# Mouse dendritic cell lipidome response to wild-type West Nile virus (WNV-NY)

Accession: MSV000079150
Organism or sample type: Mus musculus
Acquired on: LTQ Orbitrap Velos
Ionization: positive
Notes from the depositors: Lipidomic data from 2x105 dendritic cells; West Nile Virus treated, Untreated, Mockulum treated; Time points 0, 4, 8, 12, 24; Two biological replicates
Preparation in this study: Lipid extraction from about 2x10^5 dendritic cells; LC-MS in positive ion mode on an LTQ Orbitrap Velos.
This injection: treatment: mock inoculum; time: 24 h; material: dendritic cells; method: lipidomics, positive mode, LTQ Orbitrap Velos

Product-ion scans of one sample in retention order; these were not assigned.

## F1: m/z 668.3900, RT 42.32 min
Peak m/z, RA
623.322, 10000
511.194, 3628
510.194, 2554
435.163, 1586
455.132, 1570
434.161, 1466
223.054, 1255
622.317, 1246
280.121, 1047
454.130, 989
279.117, 895
433.157, 641
224.056, 628
272.211, 585
281.123, 540
567.255, 522
271.208, 509
311.297, 498
225.059, 496
354.196, 496
453.127, 473
195.037, 439

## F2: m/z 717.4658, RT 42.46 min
Peak m/z, RA
700.458, 10000
644.486, 2871
672.492, 1617
699.484, 1362
191.132, 1136
532.200, 993
616.371, 749
643.766, 478
698.399, 443
410.234, 306

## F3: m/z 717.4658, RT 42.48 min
Peak m/z, RA
700.398, 10000
644.451, 2466
672.400, 1986
191.114, 888
698.963, 725
532.389, 559
588.381, 394
643.775, 392

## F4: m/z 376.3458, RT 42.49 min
Peak m/z, RA
321.032, 10000
320.116, 6555
245.000, 2216
264.051, 2159
319.111, 1704
263.050, 1389
91.055, 1256
147.022, 959
163.017, 914
223.055, 891
367.973, 836
208.013, 763
264.808, 707
336.914, 688
287.194, 635
348.651, 578
328.737, 553

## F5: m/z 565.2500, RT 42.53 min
Peak m/z, RA
509.189, 10000
565.252, 7959
279.117, 4897
271.208, 3813
453.126, 3433
335.180, 2983
215.145, 2817
223.054, 2805
327.339, 1410
282.282, 1299
299.309, 1240
377.096, 1161
310.313, 1122
213.164, 727
159.082, 721
309.331, 690
281.298, 575
243.176, 469
193.043, 457
397.066, 391
297.127, 379
231.080, 339

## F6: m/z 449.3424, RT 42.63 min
Peak m/z, RA
431.383, 10000
432.390, 3037
430.728, 2862
393.136, 1967
411.267, 905
433.206, 828
168.116, 778
389.363, 732
177.977, 659
307.174, 584
358.700, 535
251.108, 529
265.223, 512
319.362, 509
263.107, 500
403.288, 497
323.372, 467
440.441, 464
385.812, 458
377.353, 448
203.177, 439
256.931, 434

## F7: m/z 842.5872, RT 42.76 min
Peak m/z, RA
824.600, 10000
588.742, 6507
587.546, 3923
701.291, 3863
784.422, 3544
448.808, 3515
825.601, 3427
576.341, 3119
822.120, 3039
554.547, 2716
626.267, 2644
507.448, 2604
780.416, 2581
483.311, 2577
823.534, 2437
638.513, 2366
760.684, 2317
614.168, 2222
798.866, 2063
783.677, 2051
757.588, 2009
833.709, 1864

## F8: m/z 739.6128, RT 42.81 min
Peak m/z, RA
549.356, 10000
721.551, 4428
683.361, 4049
522.331, 3490
550.370, 3469
533.347, 3248
532.378, 2882
679.330, 2582
696.511, 1958
381.347, 1624
671.323, 1278
548.201, 1233
652.510, 1228
458.435, 1160
579.281, 1105
521.201, 1027
456.517, 1025
553.355, 939
361.350, 835
399.386, 835
654.053, 824
691.280, 817

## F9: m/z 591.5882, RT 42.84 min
Peak m/z, RA
310.245, 10000
282.249, 5596
573.606, 1821
574.512, 751

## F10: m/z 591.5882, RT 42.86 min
Peak m/z, RA
310.248, 10000
282.203, 6792
574.382, 1902
573.483, 1162
293.211, 955
311.101, 448
265.278, 354
493.395, 307

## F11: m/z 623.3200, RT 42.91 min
Peak m/z, RA
623.323, 10000
434.161, 1923
433.158, 1047
435.164, 964
147.118, 254
378.098, 225
245.000, 223
377.095, 191
148.122, 172
190.168, 133
295.111, 94
296.116, 93
189.165, 88
379.099, 85
321.031, 80
246.003, 70
223.055, 65
510.192, 63
239.049, 63
280.121, 62

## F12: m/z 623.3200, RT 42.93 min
Peak m/z, RA
567.282, 10000
417.170, 3943
511.247, 3402
434.195, 3390
566.313, 2772
510.224, 2048
433.204, 1786
435.151, 888
336.212, 849
337.213, 757
272.201, 650
361.103, 637
335.196, 572
271.193, 560
242.247, 526
273.203, 478
241.192, 451
509.278, 393
378.119, 355
280.106, 355
243.241, 352
279.180, 329

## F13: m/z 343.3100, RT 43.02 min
Peak m/z, RA
286.282, 10000
287.265, 8133
268.241, 6575
97.130, 4038
95.080, 3729
123.086, 3159
109.101, 3018
285.328, 2794
81.072, 2642
83.111, 2342
124.083, 2321
96.107, 2302
98.070, 2095
110.064, 2022
250.305, 1833
267.229, 1660
85.099, 1559
137.148, 1314
82.090, 1268
84.105, 1150
125.104, 1115
251.288, 1087

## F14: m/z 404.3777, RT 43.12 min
Peak m/z, RA
386.364, 10000
387.310, 8760
344.304, 5898
330.332, 5381
137.054, 2108
368.438, 1615
344.959, 1583
360.108, 1515
348.276, 1458
239.179, 1327
315.186, 1282
333.377, 1233
341.280, 968
170.110, 961
139.989, 945
343.394, 889
395.719, 785
308.270, 717
329.315, 707
388.117, 648
376.387, 636
189.015, 635

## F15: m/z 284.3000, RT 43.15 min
Peak m/z, RA
266.305, 10000
249.316, 8028
116.128, 2072
88.109, 1791
225.162, 1709
153.177, 1441
130.094, 1215
158.192, 966
170.191, 882
165.151, 840
143.175, 734
152.180, 732
186.168, 690
111.027, 622
126.133, 564
115.064, 532
222.960, 528
239.152, 514
202.172, 483
129.091, 483
140.184, 480
163.142, 428

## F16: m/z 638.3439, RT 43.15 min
Peak m/z, RA
582.251, 10000
526.188, 2588
581.248, 1125
525.184, 776
394.095, 677
393.089, 646
337.027, 334
470.120, 308

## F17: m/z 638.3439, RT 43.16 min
Peak m/z, RA
582.295, 10000
621.325, 4905
581.285, 1527
583.264, 514

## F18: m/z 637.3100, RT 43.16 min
Peak m/z, RA
581.248, 10000
637.311, 3345
525.185, 2098
393.090, 732

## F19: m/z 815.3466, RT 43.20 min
Peak m/z, RA
194.956, 10000
755.616, 3118
457.325, 2156
797.226, 898
785.555, 433
620.971, 409
753.639, 399
711.623, 327
798.194, 318

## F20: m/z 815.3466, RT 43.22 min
Peak m/z, RA
194.936, 10000
755.594, 2710
457.278, 1830
797.668, 518
783.559, 381
726.539, 368
798.646, 359
456.206, 350
651.323, 316

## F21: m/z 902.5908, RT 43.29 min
Peak m/z, RA
603.708, 10000
884.374, 2996
885.567, 2332
723.059, 2155
872.619, 1815
709.072, 1814
618.265, 1449
569.229, 1299
861.268, 1204
621.181, 1172
535.488, 782
886.338, 761
826.695, 738
828.523, 719
842.613, 674
817.703, 643
792.403, 629
846.655, 618
735.988, 578
600.456, 555
454.418, 535
540.638, 523

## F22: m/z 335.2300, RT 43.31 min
Peak m/z, RA
279.182, 10000
243.263, 3884
317.268, 3457
271.217, 2986
223.147, 2416
205.076, 1901
149.093, 1885
291.359, 1243
281.207, 1090
123.157, 1074
213.212, 1027
193.189, 972
299.231, 858
318.324, 776
177.150, 754
293.178, 712
167.116, 667
235.268, 653
280.180, 610
179.093, 607
237.040, 589
215.222, 490

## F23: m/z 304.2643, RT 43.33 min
Peak m/z, RA
304.268, 10000
286.223, 2710
268.185, 2690
294.837, 2469
287.149, 2352
201.206, 1875
244.112, 1840
260.213, 1448
169.195, 1179
263.273, 906
258.184, 804
96.095, 769
207.103, 685
210.973, 442
206.165, 341
190.038, 285

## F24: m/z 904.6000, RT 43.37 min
Peak m/z, RA
886.694, 10000
605.769, 2474
591.543, 2225
887.561, 2205
577.743, 2036
846.711, 1837
856.531, 1738
620.049, 1489
604.767, 1169
638.368, 1151
717.712, 1093
622.573, 1085
719.534, 958
884.577, 869
784.639, 769
621.192, 693
259.064, 596
819.316, 556
412.485, 537
878.057, 437

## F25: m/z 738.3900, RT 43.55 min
Peak m/z, RA
738.393, 10000
532.293, 8892
682.370, 8462
548.325, 7402
721.349, 721
549.470, 664
683.202, 647
720.315, 624
680.581, 599
651.484, 566
703.698, 513
730.015, 437
541.457, 425
681.661, 392
672.639, 388
597.465, 340
693.755, 340
367.741, 334
554.859, 330
229.184, 329
678.685, 284

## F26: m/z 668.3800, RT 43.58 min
Peak m/z, RA
623.322, 10000
511.196, 2864
510.193, 1637
622.319, 1312
567.260, 1055
280.121, 439
455.134, 405
279.116, 389
272.211, 387
454.130, 382
337.188, 346
336.185, 336
566.259, 327
434.161, 327
223.054, 308

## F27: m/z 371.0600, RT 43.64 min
Peak m/z, RA
329.012, 10000
355.097, 5249
259.167, 5176
353.164, 2830
194.983, 1907
129.004, 1865
241.243, 1427
146.937, 1252
295.032, 953
311.063, 576
268.740, 539
203.161, 399
177.052, 325

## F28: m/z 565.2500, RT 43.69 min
Peak m/z, RA
509.190, 10000
565.253, 9150
279.117, 4509
271.208, 4094
335.180, 3938
453.127, 3066
215.145, 2771
223.054, 2590
327.340, 2537
299.308, 2152
310.313, 2036
282.282, 1604
281.298, 1057
309.329, 912
377.095, 869
159.082, 732
243.177, 658
241.197, 406
193.043, 366
297.126, 366
213.166, 347
241.065, 338

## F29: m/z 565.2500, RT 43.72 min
Peak m/z, RA
509.210, 10000
335.144, 1752
309.367, 1163
271.191, 1093
281.297, 961
453.102, 750
547.469, 563
279.095, 510
282.350, 505
241.190, 380
215.176, 376
299.361, 350
327.371, 320

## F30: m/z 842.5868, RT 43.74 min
Peak m/z, RA
787.426, 10000
824.266, 9696
825.149, 9485
826.049, 9082
559.436, 6001
784.510, 4854
723.593, 4374
806.611, 4293
625.428, 4166
381.179, 4055
833.897, 3859
807.303, 3800
545.642, 3652
801.645, 3503
786.807, 3472
585.573, 3160
586.727, 2914
814.361, 2832
554.472, 2639
569.524, 2621
187.043, 2571
753.198, 2483

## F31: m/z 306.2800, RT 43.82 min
Peak m/z, RA
289.314, 10000
296.682, 4573
205.181, 4400
263.826, 3963
149.090, 3559
214.083, 3087
243.215, 2507
270.201, 2432
208.061, 2272
250.237, 2089
159.874, 1518
210.084, 1359
150.160, 1336
278.206, 1247
192.157, 1181
194.202, 1171
137.075, 1094
262.319, 930
277.018, 835

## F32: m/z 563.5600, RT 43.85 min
Peak m/z, RA
308.297, 10000
95.086, 7973
282.282, 7893
249.204, 5179
307.306, 4722
163.178, 4365
102.009, 4057
210.965, 3977
390.831, 3909
249.064, 3641

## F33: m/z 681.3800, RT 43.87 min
Peak m/z, RA
323.228, 10000
341.239, 8291
397.267, 974
651.569, 910
171.103, 663
97.102, 484
191.161, 471
189.115, 451
618.903, 435
536.979, 426
649.373, 421
536.154, 412
110.883, 391
670.490, 390
434.400, 376
659.875, 365
339.421, 358
231.954, 356
303.182, 345

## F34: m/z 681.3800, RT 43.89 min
Peak m/z, RA
323.195, 10000
397.221, 8691
622.420, 4302
663.513, 3752
672.866, 1733
651.613, 1288
646.280, 1163
425.265, 900
664.747, 878
638.309, 856
227.169, 814
581.423, 764
493.327, 642
621.394, 468
313.262, 438
546.490, 405
616.240, 391
579.446, 377
625.383, 373
341.139, 367
557.677, 364
379.224, 328

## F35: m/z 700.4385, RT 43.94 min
Peak m/z, RA
700.445, 10000
682.496, 8711
683.447, 4243
644.251, 4207
482.207, 3735
390.196, 1541
416.310, 1331
433.196, 1223
337.327, 1038
325.186, 994
655.273, 979
471.150, 933
640.571, 796
264.218, 754
665.601, 747
483.466, 700
364.411, 686
595.686, 673
645.021, 651
637.606, 647
457.296, 622
493.417, 604

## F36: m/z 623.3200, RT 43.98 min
Peak m/z, RA
623.323, 10000
434.161, 2015
435.164, 1053
433.158, 1034
147.118, 287
378.099, 254
244.999, 226
377.095, 173
148.121, 167
296.116, 131
189.166, 112
321.031, 99
190.169, 90
295.112, 89
379.100, 89
239.048, 69
279.117, 66
322.032, 66

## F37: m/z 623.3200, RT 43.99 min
Peak m/z, RA
567.319, 10000
417.195, 9481
434.207, 5025
566.357, 3643
511.256, 3593
433.212, 3119
510.241, 2366
361.099, 1474
435.208, 1384
337.200, 844
336.213, 834
272.226, 788
273.241, 686
509.294, 658
271.222, 638
454.195, 601
377.122, 599
335.254, 594
416.397, 586
378.141, 533
338.248, 514
242.197, 489

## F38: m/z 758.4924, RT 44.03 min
Peak m/z, RA
184.058, 10000
520.051, 3293
281.083, 2866
503.262, 2612
740.587, 2181
618.177, 1730
429.173, 1566
604.171, 1302
660.335, 1185
312.325, 1171
702.125, 1115
534.097, 1030
688.214, 798
674.330, 782
749.073, 768
741.552, 767
449.004, 734
474.182, 715
355.125, 695
646.375, 689
716.332, 591
576.164, 577

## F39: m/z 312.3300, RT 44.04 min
Peak m/z, RA
295.316, 10000
277.291, 3651
294.366, 1184
240.264, 769
258.236, 432
200.196, 343

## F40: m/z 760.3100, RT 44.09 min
Peak m/z, RA
314.308, 10000
184.075, 8735
760.308, 2600
104.072, 382
125.001, 374

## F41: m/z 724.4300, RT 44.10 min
Peak m/z, RA
724.427, 10000
534.289, 2007
533.286, 1754
213.127, 886
214.130, 622
532.283, 518
215.133, 132
191.144, 110
192.148, 80

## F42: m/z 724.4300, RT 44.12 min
Peak m/z, RA
724.432, 10000
534.285, 5176
533.268, 5083
532.298, 1190
364.238, 811
683.335, 250
361.300, 202

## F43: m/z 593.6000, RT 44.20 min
Peak m/z, RA
310.313, 10000
309.329, 1707
327.339, 1443
338.204, 333

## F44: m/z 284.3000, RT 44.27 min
Peak m/z, RA
267.268, 10000
249.300, 5232
248.285, 3242
266.306, 950
242.287, 829
130.001, 750
172.170, 743
256.259, 712
144.017, 658
184.156, 642
227.249, 511
137.069, 503
158.178, 427
199.107, 416
183.176, 385
213.188, 371
95.061, 330
113.079, 315

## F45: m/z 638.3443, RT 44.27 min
Peak m/z, RA
582.251, 10000
526.188, 2578
581.247, 1597
393.090, 1006
394.094, 834
525.183, 818
311.296, 532
532.245, 342

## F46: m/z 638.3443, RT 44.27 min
Peak m/z, RA
582.266, 10000
621.361, 7598
581.371, 1757
620.687, 460
311.362, 390
583.286, 383
526.326, 381

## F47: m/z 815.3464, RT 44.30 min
Peak m/z, RA
195.038, 10000
184.075, 3401
116.969, 2673
185.078, 314

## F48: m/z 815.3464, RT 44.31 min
Peak m/z, RA
194.949, 10000
797.616, 1501
184.078, 1282
559.475, 806
630.897, 802
556.293, 684
219.167, 600
796.772, 503
630.101, 495
759.580, 490
798.573, 473
532.356, 396
233.227, 370
757.274, 309

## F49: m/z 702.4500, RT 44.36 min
Peak m/z, RA
390.252, 10000
684.514, 9478
685.595, 9028
657.646, 5278
364.234, 3882
184.136, 3418
536.432, 3079
639.999, 2446
339.318, 2117
681.345, 2081
644.548, 1807
483.415, 1654
683.026, 1620
638.784, 1604
447.268, 1554
484.430, 1525
550.898, 1367
693.567, 1357
513.380, 1309
529.562, 1293
694.622, 1292
665.167, 1260

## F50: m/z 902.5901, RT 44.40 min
Peak m/z, RA
603.630, 10000
885.897, 3127
884.485, 1035
749.036, 1020
604.624, 854
893.521, 806
729.461, 715
621.318, 641
548.656, 623
618.286, 591
842.935, 553
881.531, 543
619.700, 540
602.547, 476
646.492, 476
830.678, 455
695.098, 454
772.552, 429
857.795, 414
579.180, 399

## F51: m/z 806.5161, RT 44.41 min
Peak m/z, RA
806.514, 10000
370.177, 1777
588.346, 1355
184.075, 596
152.008, 468
219.176, 345
241.158, 320
616.193, 61

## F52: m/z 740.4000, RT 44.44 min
Peak m/z, RA
550.287, 10000
549.401, 3830
599.604, 3125
722.458, 1385
723.443, 1165
548.542, 940
683.413, 539
380.777, 460
309.277, 357
728.010, 354
682.730, 332
455.192, 331
730.996, 329
488.984, 306

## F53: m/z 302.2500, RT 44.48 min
Peak m/z, RA
284.159, 10000
285.199, 8141
241.290, 3847
256.287, 3794
149.135, 2807
205.261, 2661
267.254, 2650
224.068, 2311
177.055, 1859
260.194, 1495
212.206, 1479
151.171, 1189
247.100, 1170
171.218, 1153
174.202, 1135
211.201, 1035
176.136, 922
223.078, 916
255.257, 911
230.213, 887
186.199, 832
166.209, 831

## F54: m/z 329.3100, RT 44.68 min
Peak m/z, RA
252.945, 10000
311.356, 6680
250.891, 4207
175.009, 1081
257.249, 620
255.007, 598
176.966, 590
287.349, 492
251.830, 475
269.194, 414
270.144, 412
99.036, 316
201.173, 313

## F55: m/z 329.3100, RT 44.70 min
Peak m/z, RA
252.968, 10000
251.017, 6489
311.298, 5718
268.327, 2396
175.060, 1164
257.260, 586
254.062, 505
312.267, 498
237.256, 458
273.198, 352

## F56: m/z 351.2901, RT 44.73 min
Peak m/z, RA
333.294, 10000
291.210, 2638
334.300, 2501
316.349, 2490
295.342, 2091
197.236, 1958
343.408, 1877
323.371, 1579
279.219, 1323
251.018, 1224
179.147, 1134
255.159, 955
315.376, 952
319.363, 894
257.271, 792
306.154, 746
101.050, 678
263.169, 634
205.128, 607
99.028, 558
239.185, 497
275.113, 453

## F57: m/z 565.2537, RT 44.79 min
Peak m/z, RA
509.230, 10000
335.172, 1572
271.186, 1158
453.143, 763
279.127, 662
309.343, 640
281.303, 473
241.181, 428
215.131, 414
547.640, 350
510.141, 301

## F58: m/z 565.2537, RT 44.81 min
Peak m/z, RA
509.176, 10000
335.146, 1610
271.164, 1033
453.202, 725
279.093, 558
309.361, 467
281.314, 412
282.306, 311
241.166, 309

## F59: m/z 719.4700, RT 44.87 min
Peak m/z, RA
702.455, 10000
646.419, 2546
701.679, 1495
645.322, 844
534.169, 427
191.124, 350
533.158, 302

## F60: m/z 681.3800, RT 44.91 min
Peak m/z, RA
622.392, 10000
621.337, 2361
666.045, 1547
673.089, 1488
323.337, 1377
664.308, 1344
195.103, 1176
625.426, 1074
607.416, 925
608.390, 903
623.448, 877
425.408, 851
566.439, 829
569.638, 672
661.672, 671
589.161, 638
597.596, 611
646.365, 599
588.347, 576
596.511, 574
457.709, 522
399.395, 520
